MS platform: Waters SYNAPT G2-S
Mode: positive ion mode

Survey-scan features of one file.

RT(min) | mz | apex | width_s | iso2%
2.96 | 226.144 | 7.8e2 | 5 | -
2.96 | 282.097 | 5.0e2 | 5 | -
2.96 | 162.022 | 4.3e2 | 5 | -
2.99 | 315.049 | 1.0e3 | 4 | -
2.99 | 151.076 | 9.7e2 | 6 | -
2.99 | 330.135 | 4.5e2 | 7 | -
2.99 | 267.951 | 4.3e2 | 10 | -
2.99 | 206.044 | 3.7e2 | 13 | -
2.99 | 241.018 | 3.4e2 | 12 | -
3.01 | 140.107 | 1.2e3 | 6 | -
3.01 | 130.050 | 1.2e3 | 6 | -
3.01 | 270.102 | 9.9e2 | 5 | -
3.01 | 207.985 | 8.7e2 | 18 | -
3.01 | 184.091 | 7.7e2 | 5 | -
3.01 | 224.060 | 6.7e2 | 6 | -
3.01 | 208.095 | 4.1e2 | 6 | -
3.01 | 269.107 | 3.9e2 | 7 | -
3.01 | 228.080 | 3.7e2 | 7 | -
3.03 | 125.096 | 2.1e3 | 4 | -
3.03 | 262.103 | 8.1e2 | 4 | -
3.03 | 130.065 | 5.4e2 | 3 | -
3.03 | 269.172 | 5.3e2 | 17 | -
3.03 | 116.029 | 4.4e2 | 5 | -
3.04 | 297.076 | 2.2e3 | 3 | -
3.04 | 447.092 | 1.6e3 | 4 | -
3.04 | 181.123 | 9.0e2 | 4 | -
3.04 | 316.119 | 6.8e2 | 4 | -
3.04 | 167.107 | 4.4e2 | 15 | -
3.08 | 457.085 | 5.9e3 | 4 | -
3.08 | 123.044 | 4.9e3 | 4 | -
3.08 | 419.133 | 3.9e3 | 4 | -
3.08 | 489.096 | 2.5e3 | 4 | -
3.08 | 107.049 | 2.1e3 | 4 | -
3.08 | 133.065 | 2.1e3 | 4 | -
3.08 | 365.102 | 1.6e3 | 4 | -
3.08 | 237.148 | 1.2e3 | 5 | -
3.08 | 463.097 | 1.0e3 | 4 | -
3.08 | 219.138 | 7.6e2 | 6 | -
3.08 | 267.133 | 3.2e2 | 10 | -
3.09 | 204.060 | 5.2e3 | 5 | -
3.09 | 416.264 | 4.7e3 | 4 | -
3.09 | 118.066 | 4.0e3 | 4 | -
3.09 | 251.162 | 3.4e3 | 4 | -
3.09 | 648.165 | 2.0e3 | 4 | -
3.09 | 149.060 | 1.6e3 | 5 | -
3.09 | 310.078 | 1.3e3 | 4 | -
3.09 | 222.071 | 1.2e3 | 4 | -
3.09 | 215.003 | 1.0e3 | 4 | -
3.09 | 321.168 | 9.5e2 | 3 | -
3.09 | 113.986 | 6.4e2 | 6 | -
3.09 | 295.154 | 5.5e2 | 7 | -
3.09 | 455.188 | 4.4e2 | 9 | -
3.09 | 336.078 | 3.9e2 | 4 | -
3.09 | 278.061 | 3.5e2 | 4 | -
3.11 | 290.072 | 6.2e3 | 5 | -
3.11 | 248.050 | 4.0e3 | 5 | -
3.11 | 276.044 | 3.7e3 | 5 | -
3.11 | 244.028 | 3.5e3 | 5 | -
3.11 | 289.076 | 2.7e3 | 4 | -
3.11 | 250.045 | 2.2e3 | 4 | -
3.11 | 413.214 | 1.9e3 | 4 | -
3.11 | 308.082 | 1.7e3 | 5 | -
3.11 | 304.060 | 1.4e3 | 5 | -
3.11 | 246.043 | 9.5e2 | 4 | -
3.11 | 354.021 | 7.2e2 | 5 | -
3.11 | 257.039 | 6.3e2 | 5 | -
3.11 | 487.056 | 5.8e2 | 5 | -
3.11 | 386.059 | 5.0e2 | 4 | -
3.13 | 235.133 | 1.1e3 | 10 | -
3.13 | 181.085 | 5.2e2 | 4 | -
3.15 | 273.075 | 2.6e3 | 4 | -
3.16 | 319.126 | 2.3e3 | 4 | -
3.16 | 192.102 | 2.2e3 | 4 | -
3.16 | 255.134 | 2.1e3 | 4 | -
3.16 | 237.123 | 1.2e3 | 4 | -
3.16 | 279.134 | 9.7e2 | 6 | -
3.16 | 185.115 | 4.6e2 | 6 | -
3.18 | 293.135 | 3.5e2 | 12 | -
3.20 | 503.123 | 5.3e3 | 6 | -
3.20 | 339.122 | 4.2e3 | 4 | -
3.20 | 147.044 | 4.0e3 | 4 | -
3.20 | 255.102 | 3.8e3 | 4 | -
3.20 | 443.091 | 3.2e3 | 4 | -
3.20 | 875.204 | 3.0e3 | 4 | -
3.20 | 347.091 | 2.9e3 | 4 | -
3.20 | 397.086 | 2.8e3 | 4 | -
3.20 | 425.142 | 2.8e3 | 4 | -
3.20 | 285.112 | 2.8e3 | 4 | -
3.20 | 369.091 | 2.4e3 | 4 | -
3.20 | 471.086 | 2.3e3 | 4 | -
3.20 | 165.055 | 2.2e3 | 4 | -
3.20 | 401.123 | 2.2e3 | 4 | -
3.20 | 263.055 | 2.2e3 | 4 | -
3.20 | 381.091 | 2.0e3 | 4 | -
3.20 | 484.117 | 1.9e3 | 4 | -
3.20 | 503.085 | 1.9e3 | 4 | -
3.20 | 149.060 | 1.8e3 | 4 | -
3.20 | 472.046 | 1.7e3 | 4 | -
3.20 | 438.108 | 1.6e3 | 6 | -
3.20 | 226.143 | 1.6e3 | 6 | -
3.20 | 463.098 | 1.6e3 | 7 | -
3.20 | 189.055 | 1.5e3 | 4 | -
3.20 | 517.112 | 1.5e3 | 4 | -
3.20 | 219.065 | 1.3e3 | 4 | -
3.20 | 337.107 | 1.3e3 | 4 | -
3.20 | 563.156 | 1.3e3 | 4 | -
3.20 | 513.071 | 1.2e3 | 6 | -
3.20 | 485.117 | 1.2e3 | 4 | -
3.20 | 425.081 | 1.2e3 | 4 | -
3.20 | 489.096 | 1.1e3 | 4 | -
3.20 | 269.136 | 1.1e3 | 3 | -
3.20 | 532.077 | 9.6e2 | 4 | -
3.20 | 407.072 | 8.7e2 | 7 | -
3.20 | 475.116 | 7.9e2 | 4 | -
3.20 | 249.034 | 7.8e2 | 4 | -
3.20 | 137.060 | 7.8e2 | 4 | -
3.20 | 453.076 | 7.3e2 | 6 | -
3.20 | 487.107 | 7.0e2 | 4 | -
3.20 | 201.054 | 6.9e2 | 4 | -
3.20 | 521.067 | 6.6e2 | 4 | -
3.20 | 474.054 | 6.4e2 | 4 | -
3.20 | 461.103 | 5.9e2 | 7 | -
3.20 | 105.070 | 5.2e2 | 7 | -
3.20 | 118.065 | 5.0e2 | 4 | -
3.20 | 199.021 | 4.9e2 | 6 | -
3.20 | 573.049 | 4.1e2 | 4 | -
3.21 | 415.096 | 7.2e2 | 4 | -
3.23 | 121.101 | 7.9e2 | 6 | -
3.23 | 165.128 | 4.3e2 | 4 | -
3.26 | 372.238 | 4.2e3 | 4 | -
3.26 | 278.136 | 1.9e3 | 5 | -
3.26 | 238.144 | 1.8e3 | 8 | -
3.26 | 163.112 | 1.6e3 | 5 | -
3.26 | 156.066 | 1.4e3 | 5 | -
3.26 | 191.143 | 1.1e3 | 6 | -
3.26 | 145.101 | 4.6e2 | 12 | -
3.26 | 135.117 | 4.3e2 | 7 | -
3.26 | 280.150 | 3.9e2 | 8 | -
3.28 | 220.919 | 4.9e2 | 28 | -
3.29 | 189.127 | 6.9e2 | 6 | -
3.29 | 217.123 | 6.1e2 | 4 | -
3.29 | 275.126 | 4.9e2 | 4 | -
3.29 | 248.914 | 4.3e2 | 13 | -
3.31 | 248.050 | 3.4e3 | 4 | -
3.31 | 412.143 | 2.4e3 | 4 | -
3.31 | 207.023 | 2.0e3 | 4 | -
3.31 | 507.113 | 1.8e3 | 4 | -
3.31 | 396.111 | 1.4e3 | 5 | -
3.31 | 220.055 | 1.3e3 | 3 | -
3.31 | 192.102 | 9.4e2 | 9 | -
3.31 | 222.052 | 9.3e2 | 3 | -
3.31 | 267.055 | 8.3e2 | 3 | -
3.31 | 266.139 | 8.1e2 | 5 | -
3.31 | 220.080 | 5.7e2 | 4 | -
3.31 | 149.097 | 4.1e2 | 7 | -
3.33 | 256.154 | 1.9e3 | 6 | -
3.33 | 181.122 | 5.5e2 | 5 | -
3.35 | 273.102 | 3.7e3 | 4 | -
3.35 | 254.097 | 2.0e3 | 4 | -
3.35 | 227.060 | 1.8e3 | 5 | -
3.35 | 231.080 | 1.7e3 | 4 | -
3.35 | 401.175 | 1.6e3 | 3 | -
3.35 | 240.160 | 9.6e2 | 11 | -
3.35 | 415.163 | 7.2e2 | 4 | -
3.35 | 233.076 | 6.6e2 | 4 | -
3.35 | 241.064 | 6.3e2 | 4 | -
3.35 | 213.070 | 5.3e2 | 5 | -
3.35 | 287.092 | 5.1e2 | 4 | -
3.35 | 291.047 | 4.7e2 | 6 | -
3.35 | 1132.454 | 3.7e2 | 5 | -
3.35 | 209.049 | 3.6e2 | 4 | -
3.36 | 365.121 | 3.4e3 | 4 | -
3.36 | 134.097 | 3.1e3 | 4 | -
3.36 | 360.165 | 2.6e3 | 4 | -
3.36 | 307.117 | 2.1e3 | 4 | -
3.36 | 259.075 | 1.5e3 | 5 | -
3.36 | 321.090 | 9.1e2 | 4 | -
3.36 | 195.121 | 7.3e2 | 7 | -
3.36 | 408.123 | 7.2e2 | 4 | -
3.36 | 211.094 | 6.0e2 | 5 | -
3.36 | 161.059 | 5.9e2 | 6 | -
3.36 | 199.021 | 5.1e2 | 4 | -
3.36 | 383.165 | 4.8e2 | 7 | -
3.36 | 413.266 | 3.9e2 | 10 | -
3.36 | 257.136 | 3.8e2 | 7 | -
3.36 | 179.106 | 3.6e2 | 8 | -
3.36 | 233.120 | 3.6e2 | 11 | -
3.38 | 239.139 | 5.6e3 | 4 | -
3.38 | 197.129 | 1.5e3 | 4 | -
3.38 | 194.066 | 1.3e3 | 4 | -
3.38 | 387.103 | 8.3e2 | 4 | -
3.38 | 191.046 | 6.8e2 | 3 | -
3.38 | 167.107 | 5.4e2 | 7 | -
3.38 | 289.106 | 5.0e2 | 4 | -
3.38 | 233.117 | 4.3e2 | 14 | -
3.38 | 257.133 | 4.0e2 | 7 | -
3.38 | 265.028 | 3.7e2 | 4 | -
3.38 | 265.141 | 3.6e2 | 11 | -
3.40 | 257.097 | 5.5e2 | 7 | -
3.41 | 227.176 | 4.9e2 | 4 | -
3.43 | 293.137 | 9.3e2 | 7 | -
3.43 | 197.081 | 7.5e2 | 4 | -
3.43 | 131.065 | 3.4e2 | 6 | -
3.43 | 199.180 | 3.2e2 | 21 | -
3.45 | 130.065 | 2.5e3 | 4 | -
3.45 | 193.086 | 8.1e2 | 8 | -
3.45 | 287.059 | 6.9e2 | 5 | -
3.45 | 198.112 | 5.5e2 | 6 | -
3.45 | 146.031 | 4.8e2 | 21 | -
3.45 | 165.090 | 4.2e2 | 7 | -
3.47 | 238.105 | 1.5e3 | 5 | -
3.47 | 141.091 | 1.3e3 | 3 | -
3.47 | 460.210 | 8.7e2 | 4 | -
3.47 | 170.117 | 8.1e2 | 4 | -
3.47 | 216.123 | 6.0e2 | 4 | -
3.47 | 268.075 | 4.1e2 | 7 | -
3.47 | 240.082 | 3.7e2 | 3 | -
3.47 | 196.961 | 3.6e2 | 45 | -
3.48 | 247.133 | 9.0e2 | 5 | -
3.48 | 229.122 | 8.5e2 | 5 | -
3.48 | 300.113 | 6.4e2 | 7 | -
3.48 | 335.107 | 5.8e2 | 5 | -
3.48 | 513.137 | 5.0e2 | 5 | -
3.48 | 297.111 | 3.4e2 | 6 | -
3.48 | 241.018 | 3.4e2 | 26 | -
3.48 | 241.043 | 3.3e2 | 7 | -
3.48 | 201.128 | 3.2e2 | 6 | -
3.50 | 342.054 | 5.1e3 | 5 | -
3.50 | 219.138 | 5.0e2 | 6 | -
3.53 | 233.141 | 6.0e3 | 5 | -
3.53 | 234.148 | 4.2e3 | 5 | -
3.53 | 209.118 | 2.3e3 | 5 | -
3.53 | 218.118 | 2.0e3 | 5 | -
3.53 | 266.060 | 1.6e3 | 5 | -
3.53 | 144.081 | 1.4e3 | 4 | -
3.53 | 186.091 | 1.2e3 | 4 | -
3.53 | 145.088 | 7.7e2 | 7 | -
3.53 | 122.096 | 5.7e2 | 4 | -
3.53 | 184.969 | 3.5e2 | 12 | -
3.53 | 181.086 | 3.3e2 | 7 | -
3.55 | 162.022 | 6.3e2 | 3 | -
3.55 | 147.044 | 4.9e2 | 4 | -
3.55 | 258.963 | 3.6e2 | 28 | -
3.55 | 105.004 | 3.5e2 | 29 | -
3.56 | 266.136 | 4.2e2 | 4 | -
3.56 | 356.242 | 3.8e2 | 4 | -
3.58 | 387.200 | 1.1e3 | 4 | -
3.58 | 256.154 | 7.7e2 | 3 | -
3.58 | 441.117 | 5.2e2 | 4 | -
3.58 | 194.118 | 4.7e2 | 33 | -
3.58 | 147.118 | 3.3e2 | 6 | -
3.58 | 150.964 | 3.2e2 | 14 | -
3.60 | 133.102 | 3.4e3 | 4 | -
3.60 | 519.112 | 2.6e3 | 4 | -
3.60 | 425.150 | 2.2e3 | 4 | -
3.60 | 211.169 | 2.0e3 | 4 | -
3.60 | 193.159 | 1.8e3 | 4 | -
3.60 | 119.086 | 1.6e3 | 4 | -
3.60 | 369.190 | 1.4e3 | 4 | -
3.60 | 471.192 | 9.9e2 | 4 | -
3.60 | 411.159 | 8.2e2 | 8 | -
3.60 | 440.113 | 7.3e2 | 4 | -
3.60 | 271.060 | 6.6e2 | 6 | -
3.60 | 309.127 | 6.2e2 | 5 | -
3.60 | 393.208 | 6.1e2 | 4 | -
3.60 | 471.153 | 5.8e2 | 4 | -
3.60 | 393.149 | 4.4e2 | 4 | -
3.60 | 135.117 | 4.1e2 | 7 | -
3.60 | 233.151 | 3.6e2 | 6 | -
3.60 | 485.181 | 3.6e2 | 8 | -
3.60 | 145.102 | 3.3e2 | 7 | -
3.61 | 153.091 | 4.2e2 | 3 | -
3.61 | 208.991 | 3.4e2 | 16 | -
3.63 | 254.139 | 9.7e2 | 4 | -
3.63 | 179.107 | 9.5e2 | 6 | -
3.63 | 272.149 | 5.1e2 | 5 | -
3.63 | 218.939 | 3.7e2 | 9 | -
3.65 | 209.117 | 8.1e2 | 7 | -
3.65 | 296.106 | 3.8e2 | 4 | -
3.67 | 165.055 | 8.6e2 | 4 | -
3.67 | 207.065 | 5.6e2 | 5 | -
3.67 | 341.219 | 4.3e2 | 3 | -
3.68 | 208.981 | 7.9e2 | 23 | -
3.68 | 513.137 | 4.7e2 | 5 | -
3.68 | 179.065 | 3.7e2 | 7 | -
3.70 | 372.238 | 1.0e3 | 4 | -
3.70 | 267.951 | 5.5e2 | 27 | -
3.70 | 214.918 | 4.5e2 | 20 | -
3.72 | 115.966 | 3.3e2 | 5 | -
3.74 | 281.149 | 1.8e3 | 4 | -
3.74 | 239.139 | 8.7e2 | 5 | -
3.74 | 134.097 | 5.8e2 | 4 | -
3.74 | 194.119 | 3.5e2 | 8 | -
3.75 | 303.131 | 1.8e3 | 5 | -
3.75 | 253.156 | 1.3e3 | 9 | -
3.75 | 354.161 | 1.2e3 | 5 | -
3.75 | 383.114 | 5.1e2 | 6 | -
3.75 | 195.100 | 4.7e2 | 6 | -
3.75 | 267.119 | 3.6e2 | 8 | -
3.77 | 399.206 | 5.8e3 | 4 | -
3.77 | 135.117 | 3.2e3 | 5 | -
3.77 | 214.102 | 2.9e3 | 5 | -
3.77 | 149.133 | 2.8e3 | 5 | -
3.77 | 293.135 | 2.7e3 | 6 | -
3.77 | 272.119 | 2.7e3 | 6 | -
3.77 | 463.237 | 2.7e3 | 5 | -
3.77 | 294.128 | 2.6e3 | 5 | -
3.77 | 322.123 | 2.5e3 | 5 | -
3.77 | 206.154 | 2.3e3 | 5 | -
3.77 | 299.054 | 2.3e3 | 5 | -
3.77 | 195.138 | 2.1e3 | 4 | -
3.77 | 308.117 | 2.1e3 | 5 | -
3.77 | 153.127 | 2.1e3 | 5 | -
3.77 | 226.075 | 2.0e3 | 5 | -
3.77 | 372.170 | 1.8e3 | 5 | -
3.77 | 230.097 | 1.8e3 | 5 | -
3.77 | 276.178 | 1.8e3 | 4 | -
3.77 | 271.123 | 1.5e3 | 6 | -
3.77 | 118.050 | 1.4e3 | 5 | -
3.77 | 314.133 | 1.1e3 | 5 | -
3.77 | 336.150 | 1.1e3 | 5 | -
3.77 | 290.129 | 9.8e2 | 6 | -
3.77 | 133.101 | 9.6e2 | 5 | -
3.77 | 278.133 | 9.0e2 | 5 | -
3.77 | 368.105 | 7.5e2 | 5 | -
3.77 | 312.139 | 7.5e2 | 6 | -
3.77 | 232.092 | 7.2e2 | 5 | -
3.77 | 250.140 | 6.7e2 | 5 | -
3.77 | 235.133 | 6.1e2 | 9 | -
3.77 | 159.116 | 6.1e2 | 5 | -
3.77 | 301.075 | 5.8e2 | 7 | -
3.77 | 107.086 | 5.6e2 | 9 | -
3.77 | 151.112 | 5.6e2 | 6 | -
3.77 | 224.164 | 5.5e2 | 5 | -
3.77 | 113.986 | 4.9e2 | 5 | -
3.77 | 273.111 | 4.6e2 | 7 | -
3.77 | 135.080 | 4.6e2 | 9 | -
3.77 | 197.050 | 4.5e2 | 6 | -
3.80 | 258.091 | 2.4e3 | 4 | -
3.80 | 186.107 | 2.3e3 | 5 | -
3.80 | 311.143 | 1.9e3 | 5 | -
3.80 | 301.070 | 3.3e2 | 12 | -
3.82 | 507.112 | 1.2e3 | 4 | -
3.82 | 209.117 | 8.4e2 | 6 | -
3.82 | 357.089 | 5.9e2 | 7 | -
3.82 | 331.081 | 5.1e2 | 4 | -
3.82 | 191.143 | 3.6e2 | 9 | -
3.83 | 234.149 | 4.3e3 | 5 | -
3.83 | 100.957 | 3.3e2 | 9 | -
3.88 | 167.071 | 2.1e3 | 4 | -
3.88 | 121.065 | 1.8e3 | 4 | -
3.88 | 249.073 | 9.8e2 | 4 | -
3.88 | 292.075 | 5.6e2 | 3 | -
3.88 | 177.008 | 4.1e2 | 7 | -
3.88 | 251.164 | 3.8e2 | 6 | -
3.88 | 318.930 | 3.7e2 | 16 | -
3.88 | 226.926 | 3.5e2 | 13 | -
3.88 | 265.038 | 3.4e2 | 6 | -
3.90 | 203.110 | 2.5e3 | 4 | -
3.90 | 125.096 | 1.5e3 | 4 | -
3.90 | 265.143 | 1.3e3 | 4 | -
3.90 | 247.133 | 1.3e3 | 4 | -
3.90 | 143.107 | 8.3e2 | 4 | -
3.90 | 335.106 | 6.8e2 | 4 | -
3.90 | 219.138 | 5.2e2 | 8 | -
3.90 | 304.903 | 3.4e2 | 9 | -
3.92 | 266.139 | 1.4e3 | 6 | -
3.94 | 516.248 | 7.6e2 | 8 | -
3.94 | 214.916 | 4.0e2 | 5 | -
3.94 | 217.123 | 3.9e2 | 4 | -
3.94 | 248.937 | 3.2e2 | 5 | -
3.95 | 348.933 | 3.3e2 | 13 | -
3.97 | 376.268 | 4.4e2 | 4 | -
3.99 | 395.164 | 5.2e2 | 3 | -
4.00 | 362.008 | 5.4e2 | 16 | -
4.02 | 137.060 | 3.8e2 | 15 | -
4.04 | 164.107 | 2.0e3 | 5 | -
4.04 | 365.027 | 7.5e2 | 10 | -
4.04 | 367.022 | 6.5e2 | 20 | -
4.04 | 213.022 | 3.5e2 | 17 | -
4.07 | 323.058 | 4.4e3 | 13 | 7
4.07 | 463.087 | 1.5e3 | 6 | -
4.07 | 313.065 | 1.1e3 | 16 | -
4.07 | 194.966 | 9.8e2 | 30 | -
4.07 | 287.056 | 7.0e2 | 4 | -
4.07 | 416.995 | 7.0e2 | 13 | -
4.07 | 177.128 | 6.7e2 | 6 | -
4.07 | 375.970 | 3.9e2 | 16 | -
4.08 | 397.183 | 4.6e3 | 5 | -
4.08 | 195.138 | 3.2e3 | 5 | -
4.08 | 325.176 | 2.8e3 | 5 | -
4.08 | 361.005 | 2.4e3 | 19 | -
4.08 | 399.160 | 1.5e3 | 5 | -
4.08 | 135.117 | 1.2e3 | 5 | -
4.08 | 307.165 | 1.1e3 | 5 | -
4.08 | 265.144 | 8.4e2 | 5 | -
4.08 | 459.193 | 5.3e2 | 3 | -
4.08 | 376.977 | 5.1e2 | 18 | -
4.08 | 224.127 | 3.2e2 | 5 | -
4.10 | 393.021 | 1.5e3 | 15 | -
